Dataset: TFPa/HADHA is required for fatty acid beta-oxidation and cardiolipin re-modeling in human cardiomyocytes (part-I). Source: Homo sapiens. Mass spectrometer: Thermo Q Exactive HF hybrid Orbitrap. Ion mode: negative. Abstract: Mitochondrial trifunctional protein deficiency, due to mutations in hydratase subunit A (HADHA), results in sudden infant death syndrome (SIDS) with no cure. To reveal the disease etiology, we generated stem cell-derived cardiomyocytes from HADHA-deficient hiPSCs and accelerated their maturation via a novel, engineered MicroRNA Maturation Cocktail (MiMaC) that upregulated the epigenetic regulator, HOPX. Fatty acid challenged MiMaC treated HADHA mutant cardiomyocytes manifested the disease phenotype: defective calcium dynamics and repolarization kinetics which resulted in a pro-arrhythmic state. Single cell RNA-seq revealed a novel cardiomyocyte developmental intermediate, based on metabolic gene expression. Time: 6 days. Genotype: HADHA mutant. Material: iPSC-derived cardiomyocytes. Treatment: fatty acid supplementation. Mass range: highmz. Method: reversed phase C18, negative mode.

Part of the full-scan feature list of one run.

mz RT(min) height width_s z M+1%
1625.1215 4.77 2.0e4 1 - -
1500.9654 4.77 1.9e4 1 1 131
1725.1136 4.78 1.4e5 2 - -
1716.1524 4.78 1.3e5 1 1 101
1536.0326 4.78 1.2e5 1 1 104
1653.1097 4.78 1.0e5 3 1 83
1675.0987 4.78 9.8e4 2 1 107
1650.0847 4.78 9.1e4 1 - -
1723.0944 4.78 8.3e4 1 1 97
1663.1322 4.78 7.0e4 2 1 114
1586.0469 4.78 5.4e4 1 1 80
1405.0273 4.78 5.1e4 3 1 82
1649.1811 4.78 5.0e4 1 - -
1213.7576 4.78 5.0e4 1 1 73
1499.0676 4.78 4.7e4 2 1 72
1659.0966 4.78 4.4e4 2 1 69
1730.1411 4.78 4.2e4 3 - -
1774.1230 4.78 4.0e4 3 1 110
1699.0929 4.78 3.7e4 3 1 122
1638.0957 4.78 3.7e4 3 - -
1828.1637 4.78 3.1e4 2 1 82
1584.0320 4.78 2.9e4 4 1 111
1683.1160 4.78 2.7e4 2 1 108
1657.0791 4.78 2.7e4 3 - -
1227.7729 4.78 2.5e4 2 1 78
1769.0961 4.78 2.5e4 3 1 102
1745.1623 4.78 2.4e4 2 - -
1576.0680 4.78 2.2e4 2 - -
1341.8025 4.78 1.8e4 2 - -
1785.1243 4.78 1.7e4 2 1 63
1330.2660 4.78 1.7e4 2 - -
1590.1162 4.78 6.6e4 3 1 108
1824.1340 4.78 4.9e4 3 - -
1880.1182 4.78 3.5e4 3 1 101
1826.1405 4.78 2.7e4 3 - -
1783.1239 4.78 2.7e4 3 - -
1761.1352 4.78 1.7e4 2 1 84
1634.0780 4.78 1.7e4 2 - -
1687.1013 4.79 7.9e4 3 - -
1825.1377 4.79 4.8e4 3 - -
1658.0658 4.79 2.6e4 2 - -
1746.1673 4.79 2.4e4 3 - -
1992.3468 4.79 1.9e4 2 1 79
1778.3767 4.79 1.9e4 1 - -
1827.1372 4.79 1.8e4 4 - -
1729.1377 4.79 1.1e5 3 - -
1495.0546 4.79 8.9e4 3 - -
1678.1108 4.79 4.4e4 2 - -
1776.4297 4.79 3.9e4 2 1 121
1776.8469 4.79 3.3e4 1 - -
1601.0608 4.79 3.2e4 3 - -
1784.1217 4.79 2.9e4 3 - -
1874.1037 4.79 2.6e4 2 1 97
1775.7605 4.79 2.4e4 1 1 98
1882.1233 4.79 2.3e4 3 - -
1634.0639 4.80 2.5e4 2 - -
1673.0560 4.80 2.3e4 2 1 133
1657.0575 4.80 2.5e4 1 - -
1635.0821 4.80 1.3e5 3 1 101
1494.0504 4.80 9.1e4 3 - -
1496.0582 4.80 4.9e4 2 - -
1782.1560 4.80 3.8e4 3 - -
1602.0674 4.80 3.8e4 2 - -
1775.8413 4.80 3.5e4 1 - -
1479.9799 4.80 2.3e4 10 - -
1631.0474 4.81 9.5e4 2 1 102
1534.0358 4.81 3.7e4 2 1 94
1444.0308 4.81 3.1e4 4 1 83
1484.0104 4.81 1.7e4 2 1 119
1751.1297 4.81 1.4e5 2 1 105
1695.1433 4.81 1.1e5 3 1 99
1592.1512 4.81 7.3e4 2 1 71
1442.0008 4.81 4.6e4 3 1 93
1584.0510 4.81 2.7e4 2 - -
1737.1190 4.82 3.7e4 2 1 91
1255.7701 4.82 2.4e4 3 1 53
1425.0817 4.83 2.3e4 3 - -
1455.0475 4.83 9.2e4 5 1 66
1640.1095 4.83 5.0e4 5 - -
1531.1478 4.83 3.3e4 2 - -
1254.7659 4.83 2.6e4 2 - -
1579.9792 4.83 1.8e4 9 - -
1704.1399 4.84 1.4e5 3 1 100
1691.1288 4.84 1.2e5 3 1 59
1655.1296 4.84 7.1e4 5 - -
1532.1577 4.84 5.1e4 2 1 46
1618.1012 4.84 5.0e4 9 - -
1550.0818 4.84 3.4e4 2 - -
1602.0951 4.84 2.5e4 2 - -
1394.9859 4.84 2.5e4 3 1 85
1227.7500 4.84 2.2e4 2 1 98
1426.0875 4.84 2.2e4 3 - -
1495.1450 4.84 3.9e4 4 1 81
1468.0177 4.84 3.4e4 3 1 98
1543.1551 4.84 2.9e4 4 - -
1633.1610 4.84 2.3e4 2 - -
1666.1660 4.84 1.7e4 1 - -
1958.3962 4.84 1.2e5 3 - -
1958.8994 4.84 7.4e4 6 - -
1968.8919 4.84 2.7e4 3 2 211
1628.1394 4.84 2.4e4 2 - -
1613.1464 4.84 2.4e4 3 1 32
1621.8835 4.84 2.2e4 3 2 105
1621.9328 4.84 1.9e4 2 - -
1477.0248 4.84 1.9e4 3 - -
1981.8976 4.85 6.9e4 3 2 188
1551.0808 4.85 2.1e4 3 - -
1591.6223 4.85 1.9e4 2 - -
1708.1382 4.85 1.8e4 4 - -
1957.8929 4.86 1.4e5 3 - -
1957.3934 4.86 1.2e5 3 - -
1970.8993 4.86 9.7e4 3 - -
1970.3966 4.86 8.9e4 3 1 94
1931.8895 4.86 3.1e4 3 2 175
1919.8881 4.86 2.8e4 4 - -
1536.0388 4.87 1.9e4 2 - -
1994.9012 4.87 1.7e4 2 2 245
1420.0560 4.87 1.7e4 4 - -
1945.8947 4.87 6.0e4 4 - -
1642.1082 4.88 7.1e4 5 - -
1933.3878 4.88 4.8e4 5 - -
1653.1099 4.88 3.9e4 3 - -
1540.1459 4.88 2.7e4 3 1 96
1420.9915 4.88 2.5e4 4 1 109
1629.0869 4.88 1.8e4 1 - -
1446.0773 4.88 1.3e5 3 - -
1545.0874 4.88 1.0e5 3 - -
1494.0307 4.88 8.6e4 3 1 106
1730.1516 4.88 4.4e4 3 1 85
1593.0912 4.88 4.1e4 4 - -
1716.1420 4.88 3.4e4 2 1 109
1537.0334 4.88 2.9e4 2 1 50
1628.1114 4.88 2.4e4 1 - -
1920.3848 4.88 2.5e4 5 - -
1526.1173 4.88 2.2e4 2 - -
1728.1344 4.89 3.9e4 2 1 93
1509.0932 4.89 1.2e5 3 1 46
1447.0829 4.89 1.2e5 3 1 48
1680.1374 4.89 6.5e4 3 1 86
1652.1442 4.89 5.6e4 1 - -
1592.0924 4.89 5.3e4 4 - -
1666.1239 4.89 4.7e4 3 1 114
1703.1296 4.89 3.9e4 3 - -
1617.0977 4.89 3.6e4 6 - -
1526.0960 4.89 2.9e4 4 - -
1470.0411 4.89 2.7e4 5 1 84
1590.0860 4.89 2.7e4 3 - -
1578.1067 4.89 2.5e4 5 - -
1732.1520 4.89 2.4e4 3 - -
1488.0975 4.89 1.9e4 2 1 92
1679.1231 4.89 3.4e4 3 - -
1490.1251 4.89 1.9e4 2 1 95
1603.1047 4.90 3.1e4 6 1 119
1756.1659 4.90 2.3e4 2 1 96
1997.4196 4.90 2.2e4 4 1 47
1753.1432 4.90 2.1e4 3 1 124
1742.1539 4.90 1.8e4 2 1 146
1602.1345 4.90 7.2e4 4 - -
1972.4092 4.90 4.3e4 4 - -
1997.9156 4.90 2.1e4 4 - -
1971.9055 4.91 5.6e4 5 1 57
1516.1392 4.91 1.7e4 2 - -
1707.1601 4.91 5.9e4 3 1 68
1946.3963 4.91 5.5e4 6 - -
1693.1454 4.91 5.5e4 3 1 55
1631.1329 4.91 3.8e4 3 1 63
1614.1529 4.91 3.0e4 3 1 35
1984.9167 4.91 4.7e4 3 1 52
1607.1458 4.91 1.8e4 3 - -
1985.4179 4.92 3.7e4 3 1 51
1908.3844 4.92 2.4e4 4 - -
1551.1235 4.93 1.3e5 4 - -
1959.4064 4.93 1.2e5 3 2 120
1946.9013 4.93 8.0e4 3 1 78
1431.0431 4.93 3.8e4 5 1 77
1583.1791 4.93 2.7e4 2 - -
1933.8978 4.93 1.4e5 2 2 220
1520.0815 4.93 1.4e5 5 1 95
1656.1418 4.93 1.1e5 4 1 83
1533.1615 4.93 1.0e5 2 1 65
1947.4029 4.93 9.3e4 3 1 50
1552.1070 4.93 6.8e4 5 1 48
1652.1806 4.93 5.3e4 7 - -
1920.8931 4.93 5.1e4 3 2 174
1895.8808 4.93 3.3e4 2 2 219
1888.9000 4.93 2.8e4 3 2 138
1519.1505 4.93 2.7e4 3 - -
1555.6214 4.93 2.5e4 2 1 54
1700.1889 4.93 2.0e4 4 1 96
1973.4100 4.93 2.0e4 4 1 45
1471.0571 4.93 1.9e4 6 - -
1573.8963 4.93 1.8e4 2 - -
1530.6117 4.93 1.8e4 2 1 76
1510.6253 4.94 1.9e4 2 2 226
1285.0305 4.95 1.1e5 3 1 92
1399.9397 4.95 5.5e4 2 2 146
1506.1203 4.95 4.9e4 2 - -
1779.2183 4.95 4.6e4 3 2 124
1545.8703 4.95 2.2e4 3 - -
1589.0935 4.96 1.1e5 4 1 108
1479.0257 4.96 8.2e4 3 - -
1628.1085 4.96 6.0e4 2 1 99
1256.7798 4.96 5.1e4 4 1 33
1300.7782 4.96 3.4e4 4 1 59
1923.9085 4.96 3.4e4 3 - -
1316.8036 4.96 2.8e4 4 - -
1546.3404 4.96 2.1e4 3 - -
1466.1208 4.96 2.0e4 2 1 134
1923.3977 4.97 3.9e4 4 1 56
1478.0255 4.97 9.1e4 3 - -
1398.0026 4.97 2.7e4 3 1 106
1315.8005 4.98 1.1e5 4 - -
1499.8490 4.98 8.9e4 2 1 87
1500.2999 4.98 8.3e4 3 1 81
1474.0362 4.98 7.6e4 3 1 68
1299.7767 4.98 7.5e4 3 - -
1591.1051 4.98 6.5e4 3 - -
1640.1245 4.98 5.3e4 3 1 112
1450.0261 4.98 5.1e4 4 1 115
1362.9370 4.98 4.6e4 4 1 81
1682.1528 4.98 3.7e4 3 1 59
1396.0723 4.98 3.4e4 3 1 116
1500.3637 4.98 2.9e4 2 2 263
1499.7849 4.98 2.7e4 3 - -
1279.9982 4.98 2.5e4 4 - -
1454.0420 4.98 2.0e4 2 - -
1439.0387 4.98 2.0e4 1 - -
1603.1526 4.99 8.9e4 3 - -
1562.0633 4.99 8.4e4 2 1 132
1948.9120 4.99 5.2e4 2 1 54
1247.7982 4.99 3.9e4 3 1 67
1668.1457 4.99 2.9e4 2 1 94
1412.9458 4.99 2.1e4 2 2 218
1448.0279 4.99 1.9e4 2 - -
1616.1122 4.99 9.1e4 2 - -
1482.0824 4.99 6.8e4 3 - -
1948.4176 4.99 6.0e4 2 1 53
1320.8890 4.99 2.2e4 4 1 65
1805.2326 4.99 1.7e4 5 - -
1961.4219 5.00 6.4e4 2 1 83
1708.1762 5.00 4.0e4 2 1 95
1676.1910 5.00 2.9e4 3 1 89
1459.0634 5.00 1.9e4 2 - -
1645.1256 5.00 1.8e4 2 - -
1961.9219 5.01 6.0e4 2 1 53
1694.1582 5.01 4.5e4 2 1 104
1670.0941 5.01 1.9e4 2 1 133
1973.4187 5.01 1.7e4 2 1 103
1673.1607 5.01 2.7e4 4 - -
1563.1423 5.02 3.1e4 2 1 35
1630.0988 5.02 1.4e5 4 1 102
1559.1224 5.02 9.8e4 4 - -
1484.0715 5.02 7.0e4 3 1 81
1616.0943 5.02 5.1e4 3 1 93
1454.0233 5.02 3.7e4 3 1 90
1441.0189 5.02 2.5e4 4 1 44
1486.0792 5.03 2.9e4 2 - -
1284.0461 5.03 1.1e5 3 1 81
1253.8139 5.03 5.8e4 3 - -
1255.8186 5.03 2.2e4 2 - -
1297.0404 5.03 2.1e4 3 1 92
1576.0547 5.05 1.4e5 3 1 114
1273.0202 5.05 1.3e5 3 1 84
1535.0252 5.05 5.4e4 2 - -
1254.8172 5.05 4.6e4 3 - -
1592.1096 5.05 4.6e4 3 1 81
1439.0129 5.05 4.6e4 4 1 87
1607.1077 5.05 4.5e4 2 - -
1528.0513 5.05 3.7e4 2 1 77
1256.0131 5.05 2.8e4 4 1 41
1467.0509 5.05 2.1e4 4 - -
1299.0393 5.05 2.1e4 4 1 72
1463.0313 5.05 1.0e5 3 - -
1602.0699 5.05 4.9e4 2 1 118
1502.0139 5.05 4.7e4 2 1 101
1654.1054 5.05 3.1e4 3 1 133
1629.1053 5.05 2.5e4 1 - -
1456.0717 5.05 2.4e4 2 - -
1614.0751 5.06 2.2e4 1 1 88
1462.0263 5.07 9.5e4 2 - -
1494.0288 5.07 6.7e4 2 1 88
1464.0360 5.07 5.7e4 4 - -
1511.0982 5.07 4.9e4 4 - -
1472.0715 5.07 1.0e5 3 1 92
1255.0092 5.07 3.4e4 3 - -
1430.0247 5.07 2.7e4 3 1 128
1638.1058 5.07 2.0e4 1 - -
1487.0300 5.07 1.8e4 3 - -
1665.1557 5.08 1.9e4 4 - -
1663.1273 5.09 1.7e4 3 - -
1569.1170 5.09 8.3e4 6 1 129
1676.1642 5.09 5.6e4 3 1 85
1694.1600 5.09 5.0e4 4 1 112
1501.0912 5.09 4.0e4 4 - -
1690.1688 5.09 3.4e4 3 1 110
1593.1434 5.09 3.1e4 2 - -
1684.1770 5.09 3.0e4 3 1 51
1493.0800 5.09 2.8e4 4 - -
1668.1443 5.09 2.5e4 4 1 90
1460.0761 5.09 2.0e4 3 1 93
1679.1264 5.09 1.8e4 6 - -
1666.1576 5.09 1.7e4 2 - -
1587.1457 5.10 1.4e5 4 1 112
1603.1283 5.10 1.1e5 5 - -
1585.1399 5.10 8.0e4 4 - -
1488.0482 5.10 7.6e4 3 1 114
1656.1326 5.10 4.6e4 7 1 97
1708.1813 5.10 4.1e4 7 1 93
1520.0588 5.10 3.3e4 2 1 120
1675.1744 5.10 3.2e4 3 - -
1644.1135 5.10 2.9e4 4 1 116
1640.1089 5.10 2.3e4 4 - -
1957.4246 5.10 2.2e4 2 1 55
1966.9292 5.10 2.2e4 2 1 75
1551.6287 5.10 2.1e4 2 1 52
1960.9214 5.10 1.9e4 3 2 159
1556.6285 5.10 1.9e4 2 1 71
1585.6358 5.10 1.8e4 2 1 95
1560.6321 5.10 3.4e4 2 1 79
1569.6363 5.10 3.1e4 3 1 87
1305.8033 5.11 2.0e4 4 - -
1965.4257 5.11 2.5e4 3 - -
1956.9237 5.11 2.3e4 2 1 57
1277.8102 5.12 6.6e4 4 1 82
1456.0515 5.12 4.2e4 4 1 129
1710.1767 5.12 2.7e4 7 - -
1670.1122 5.12 1.7e4 1 - -
1619.1438 5.12 1.7e4 1 - -
1486.0880 5.12 8.4e4 3 1 102
1616.1711 5.12 7.9e4 2 1 81
1573.6391 5.12 3.3e4 2 1 65
1387.0620 5.12 2.4e4 2 1 72
1564.6339 5.12 2.0e4 2 - -
1354.0664 5.12 2.0e4 2 1 99
1974.9294 5.12 1.8e4 3 - -
1978.4281 5.12 1.7e4 2 1 90
1673.1623 5.12 6.1e4 4 1 89
1965.9278 5.12 3.2e4 2 - -
1322.0614 5.12 3.1e4 2 1 87
1646.1325 5.12 3.1e4 3 1 125
1593.0913 5.12 2.6e4 3 - -
1894.2912 5.12 2.6e4 3 1 120
1966.4310 5.12 2.6e4 3 1 51
1545.1164 5.12 2.5e4 8 - -
1680.1349 5.12 2.4e4 4 - -
1296.0441 5.12 2.3e4 3 1 88
1353.9276 5.12 2.2e4 3 - -
1415.0117 5.12 2.0e4 4 1 95
1562.0758 5.12 8.0e4 5 1 97
1664.1363 5.12 2.1e4 4 - -
1662.1845 5.12 2.0e4 1 - -
1552.0443 5.13 2.7e4 3 - -
1620.1478 5.14 1.4e5 5 1 110
1589.0982 5.14 3.3e4 2 - -
1459.0968 5.14 3.0e4 3 1 55
1536.0320 5.14 2.1e4 2 1 135
1792.2325 5.14 2.1e4 2 1 129
1467.0486 5.14 1.8e4 2 - -
1602.1184 5.14 9.6e4 2 - -
1643.1902 5.14 7.8e4 3 1 48
1504.0336 5.14 4.6e4 2 - -
1553.0514 5.14 4.4e4 3 - -
1633.1410 5.14 4.2e4 3 - -
1592.0856 5.14 3.4e4 2 - -
1717.1894 5.14 3.2e4 4 - -
1619.1184 5.14 2.3e4 1 - -
1529.0305 5.14 2.0e4 3 - -
1615.1133 5.14 3.4e4 2 - -
1618.0912 5.14 2.1e4 2 - -
1546.1097 5.14 5.3e4 2 - -
1642.1899 5.15 7.4e4 3 - -
1702.1716 5.15 3.8e4 4 1 90
1553.1295 5.15 3.8e4 3 - -
1665.1781 5.15 3.0e4 1 - -
1537.1149 5.15 2.8e4 4 - -
1552.1329 5.15 1.0e5 2 - -
1630.1435 5.15 8.8e4 6 - -
1554.0683 5.15 8.1e4 3 - -
1632.1460 5.15 6.3e4 8 1 70
1711.1681 5.15 2.0e4 6 - -
1638.1821 5.16 1.3e5 4 - -
1660.1933 5.16 1.3e5 2 1 117
1625.1614 5.16 1.1e5 5 - -
1646.1769 5.16 9.2e4 3 1 97
1720.1788 5.16 4.1e4 3 - -
1729.1821 5.16 2.9e4 2 1 56
1716.1864 5.16 2.4e4 4 - -
1734.1927 5.16 2.1e4 3 1 88
1728.1827 5.16 2.4e4 3 - -
1639.1820 5.17 1.1e5 3 1 58
1679.2084 5.17 7.5e4 3 1 65
1663.1931 5.17 4.2e4 4 1 150
1721.1804 5.17 3.6e4 3 - -
1747.1939 5.17 1.9e4 3 - -
1670.1167 5.17 1.7e4 2 1 88
1678.2037 5.17 8.0e4 3 - -
1618.1899 5.17 6.7e4 2 1 104
1704.1789 5.17 3.3e4 4 - -
1615.1525 5.17 3.0e4 1 - -
1722.1807 5.17 2.2e4 3 - -
